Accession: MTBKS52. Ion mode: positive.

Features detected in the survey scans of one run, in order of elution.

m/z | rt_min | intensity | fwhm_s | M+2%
158.005 | 9.98 | 3.3e1 | 3 | -
139.993 | 10.00 | 2.7e1 | 5 | -
113.023 | 10.01 | 1.6e1 | 9 | -
117.936 | 10.01 | 8.1e0 | 3 | -
159.979 | 10.01 | 8.1e0 | 3 | -
141.961 | 10.02 | 4.3e1 | 8 | -
100.515 | 10.03 | 2.3e1 | 21 | -
416.190 | 10.03 | 9.1e0 | 5 | -
460.247 | 10.04 | 3.6e1 | 4 | -
415.195 | 10.05 | 3.1e1 | 9 | -
100.020 | 10.05 | 8.1e0 | 3 | -
126.965 | 10.05 | 9.1e0 | 5 | -
145.931 | 10.05 | 7.1e0 | 3 | -
102.017 | 10.06 | 1.0e1 | 6 | -
113.972 | 10.07 | 4.2e1 | 4 | -
186.959 | 10.07 | 4.1e1 | 15 | -
154.988 | 10.07 | 1.9e1 | 5 | -
110.024 | 10.08 | 3.4e1 | 22 | -
111.988 | 10.08 | 1.3e1 | 4 | -
145.946 | 10.08 | 1.2e1 | 4 | -
101.076 | 10.08 | 9.1e0 | 5 | -
141.965 | 10.09 | 3.9e1 | 7 | -
112.969 | 10.10 | 1.0e1 | 7 | -
171.993 | 10.10 | 8.1e0 | 4 | -
111.527 | 10.11 | 1.9e1 | 8 | -
115.969 | 10.11 | 2.0e1 | 12 | -
460.245 | 10.13 | 3.6e1 | 3 | -
114.979 | 10.13 | 8.2e0 | 5 | -
437.165 | 10.14 | 8.1e0 | 4 | -
112.527 | 10.16 | 1.1e1 | 4 | -
139.992 | 10.17 | 2.5e1 | 4 | -
141.000 | 10.17 | 1.2e1 | 10 | -
165.991 | 10.17 | 9.1e0 | 3 | -
130.014 | 10.18 | 2.2e1 | 6 | -
154.993 | 10.18 | 2.1e1 | 5 | -
143.968 | 10.19 | 1.9e1 | 4 | -
1032.414 | 10.19 | 7.1e0 | 5 | -
117.965 | 10.20 | 9.2e0 | 6 | -
338.229 | 10.20 | 6.6e0 | 4 | -
159.966 | 10.21 | 1.4e1 | 4 | -
158.005 | 10.21 | 3.8e1 | 7 | -
184.988 | 10.21 | 2.1e1 | 7 | -
141.965 | 10.22 | 3.7e1 | 4 | -
100.514 | 10.22 | 2.8e1 | 5 | -
111.989 | 10.23 | 2.1e1 | 6 | -
159.974 | 10.23 | 1.5e1 | 4 | -
731.243 | 10.25 | 3.7e1 | 10 | -
366.127 | 10.26 | 3.5e1 | 4 | -
346.282 | 10.26 | 1.9e1 | 5 | -
660.321 | 10.27 | 4.2e1 | 5 | -
261.220 | 10.27 | 3.7e1 | 11 | -
169.981 | 10.27 | 1.4e1 | 4 | -
733.237 | 10.27 | 1.0e1 | 5 | -
241.889 | 10.27 | 1.4e1 | 3 | -
367.136 | 10.28 | 5.3e1 | 7 | -
335.244 | 10.28 | 3.3e1 | 5 | -
110.025 | 10.28 | 3.0e1 | 13 | -
143.962 | 10.28 | 1.9e1 | 7 | -
145.956 | 10.28 | 1.6e1 | 5 | -
366.133 | 10.29 | 3.3e1 | 7 | -
695.360 | 10.29 | 3.2e1 | 6 | -
355.262 | 10.29 | 1.0e1 | 4 | -
117.966 | 10.29 | 6.7e0 | 3 | -
367.130 | 10.30 | 4.9e1 | 9 | -
158.009 | 10.30 | 3.4e1 | 9 | -
732.253 | 10.30 | 1.5e1 | 4 | -
101.075 | 10.30 | 7.1e0 | 4 | -
100.017 | 10.30 | 7.1e0 | 9 | -
147.965 | 10.30 | 7.1e0 | 3 | -
102.020 | 10.32 | 1.5e1 | 8 | -
705.785 | 10.32 | 1.2e1 | 7 | -
781.211 | 10.32 | 7.1e0 | 5 | -
113.971 | 10.33 | 4.4e1 | 3 | -
366.626 | 10.33 | 1.4e1 | 4 | -
112.521 | 10.33 | 1.2e1 | 11 | -
779.269 | 10.33 | 9.1e0 | 3 | -
360.293 | 10.33 | 9.1e0 | 5 | -
101.513 | 10.34 | 6.7e0 | 4 | -
367.636 | 10.35 | 1.6e1 | 2 | -
113.023 | 10.35 | 1.4e1 | 5 | -
569.198 | 10.35 | 1.1e1 | 3 | -
243.207 | 10.36 | 8.2e0 | 4 | -
140.964 | 10.36 | 7.9e0 | 5 | -
110.523 | 10.36 | 7.4e0 | 2 | -
515.288 | 10.37 | 1.5e1 | 4 | -
130.016 | 10.38 | 2.1e1 | 7 | -
100.018 | 10.38 | 1.0e1 | 3 | -
1033.461 | 10.38 | 7.1e0 | 4 | -
186.958 | 10.39 | 3.8e1 | 9 | -
335.247 | 10.39 | 3.6e1 | 7 | -
354.268 | 10.41 | 3.3e1 | 2 | -
154.995 | 10.41 | 1.8e1 | 8 | -
113.968 | 10.43 | 4.8e1 | 5 | -
154.968 | 10.43 | 7.7e0 | 4 | -
130.971 | 10.43 | 3.5e1 | 9 | -
102.024 | 10.43 | 1.4e1 | 8 | -
286.623 | 10.43 | 7.1e0 | 6 | -
492.241 | 10.44 | 2.7e1 | 5 | -
184.984 | 10.45 | 2.1e1 | 8 | -
113.018 | 10.45 | 9.8e0 | 6 | -
110.024 | 10.46 | 3.3e1 | 80 | -
153.981 | 10.46 | 6.2e0 | 5 | -
141.967 | 10.47 | 4.1e1 | 9 | -
128.958 | 10.48 | 3.5e1 | 5 | -
100.515 | 10.49 | 2.5e1 | 11 | -
111.989 | 10.50 | 1.5e1 | 5 | -
477.249 | 10.51 | 3.3e1 | 4 | -
186.958 | 10.51 | 2.9e1 | 5 | -
130.974 | 10.52 | 3.0e1 | 3 | -
117.963 | 10.52 | 9.5e0 | 6 | -
492.238 | 10.53 | 1.8e1 | 4 | -
130.012 | 10.53 | 1.6e1 | 7 | -
367.132 | 10.54 | 2.9e1 | 5 | -
701.308 | 10.54 | 2.7e1 | 9 | -
140.997 | 10.54 | 1.5e1 | 5 | -
335.248 | 10.54 | 5.3e1 | 3 | -
497.280 | 10.54 | 2.2e1 | 4 | -
366.128 | 10.54 | 1.5e1 | 3 | -
101.078 | 10.54 | 8.1e0 | 8 | -
354.263 | 10.55 | 4.6e1 | 10 | -
159.968 | 10.56 | 1.1e1 | 10 | -
115.971 | 10.57 | 2.1e1 | 17 | -
659.329 | 10.58 | 1.5e1 | 5 | -
171.995 | 10.58 | 1.0e1 | 6 | -
130.971 | 10.59 | 3.1e1 | 7 | -
139.992 | 10.60 | 2.8e1 | 13 | -
730.232 | 10.60 | 5.4e1 | 7 | -
261.221 | 10.60 | 3.1e1 | 4 | -
468.287 | 10.60 | 1.0e1 | 6 | -
335.246 | 10.62 | 5.6e1 | 9 | -
156.996 | 10.62 | 7.4e0 | 4 | -
149.025 | 10.62 | 6.1e0 | 5 | -
130.015 | 10.63 | 1.2e1 | 7 | -
100.017 | 10.63 | 6.4e0 | 3 | -
715.268 | 10.64 | 7.1e0 | 8 | -
145.955 | 10.65 | 1.1e1 | 2 | -
304.289 | 10.65 | 9.4e0 | 3 | -
366.129 | 10.65 | 7.1e0 | 2 | -
617.219 | 10.66 | 2.0e1 | 6 | -
128.954 | 10.67 | 3.7e1 | 16 | -
492.245 | 10.67 | 1.4e1 | 5 | -
140.994 | 10.70 | 1.1e1 | 4 | -
114.974 | 10.70 | 7.1e0 | 4 | -
113.970 | 10.72 | 5.0e1 | 70 | -
111.524 | 10.73 | 2.2e1 | 7 | -
184.982 | 10.73 | 2.2e1 | 6 | -
241.886 | 10.74 | 1.4e1 | 4 | -
100.020 | 10.74 | 1.2e1 | 6 | -
112.966 | 10.75 | 8.1e0 | 4 | -
112.525 | 10.76 | 1.9e1 | 6 | -
115.969 | 10.77 | 2.4e1 | 11 | -
158.008 | 10.78 | 2.8e1 | 5 | -
102.020 | 10.78 | 1.3e1 | 9 | -
141.000 | 10.81 | 1.1e1 | 5 | -
139.995 | 10.82 | 2.9e1 | 3 | -
130.011 | 10.82 | 1.6e1 | 7 | -
186.965 | 10.82 | 3.7e1 | 4 | -
143.966 | 10.82 | 2.2e1 | 3 | -
113.020 | 10.82 | 1.3e1 | 12 | -
165.984 | 10.83 | 8.1e0 | 8 | -
112.520 | 10.87 | 1.3e1 | 8 | -
100.016 | 10.87 | 6.5e0 | 8 | -
169.978 | 10.88 | 9.1e0 | 4 | -
165.987 | 10.88 | 7.9e0 | 4 | -
128.958 | 10.90 | 3.0e1 | 16 | -
279.215 | 10.90 | 8.1e0 | 3 | -
278.217 | 10.91 | 5.1e1 | 4 | -
101.014 | 10.93 | 8.1e0 | 5 | -
115.968 | 10.94 | 2.3e1 | 7 | -
130.009 | 10.94 | 1.3e1 | 6 | -
111.986 | 10.94 | 1.3e1 | 10 | -
140.959 | 10.95 | 1.2e1 | 3 | -
154.987 | 10.96 | 1.3e1 | 4 | -
577.242 | 10.97 | 2.0e1 | 8 | -
333.130 | 10.97 | 9.1e0 | 5 | -
165.987 | 10.98 | 9.3e0 | 4 | -
112.966 | 10.98 | 9.1e0 | 5 | -
102.025 | 10.98 | 1.3e1 | 4 | -
144.987 | 10.98 | 7.1e0 | 7 | -
130.014 | 10.99 | 2.0e1 | 11 | -
143.963 | 11.00 | 2.3e1 | 17 | -
139.994 | 11.01 | 3.3e1 | 13 | -
140.999 | 11.01 | 1.3e1 | 7 | -
112.520 | 11.02 | 1.5e1 | 4 | -
154.994 | 11.04 | 1.2e1 | 3 | -
114.976 | 11.04 | 9.1e0 | 4 | -
145.931 | 11.04 | 7.1e0 | 5 | -
141.962 | 11.04 | 3.8e1 | 6 | -
130.969 | 11.05 | 2.7e1 | 6 | -
110.522 | 11.05 | 7.1e0 | 4 | -
115.971 | 11.07 | 1.9e1 | 5 | -
141.963 | 11.08 | 3.6e1 | 5 | -
159.969 | 11.09 | 1.2e1 | 7 | -
112.961 | 11.09 | 8.4e0 | 5 | -
169.979 | 11.10 | 1.2e1 | 4 | -
158.004 | 11.11 | 3.0e1 | 21 | -
335.244 | 11.11 | 2.1e1 | 5 | -
184.983 | 11.12 | 2.3e1 | 3 | -
302.967 | 11.12 | 8.1e0 | 8 | -
100.515 | 11.13 | 3.2e1 | 46 | -
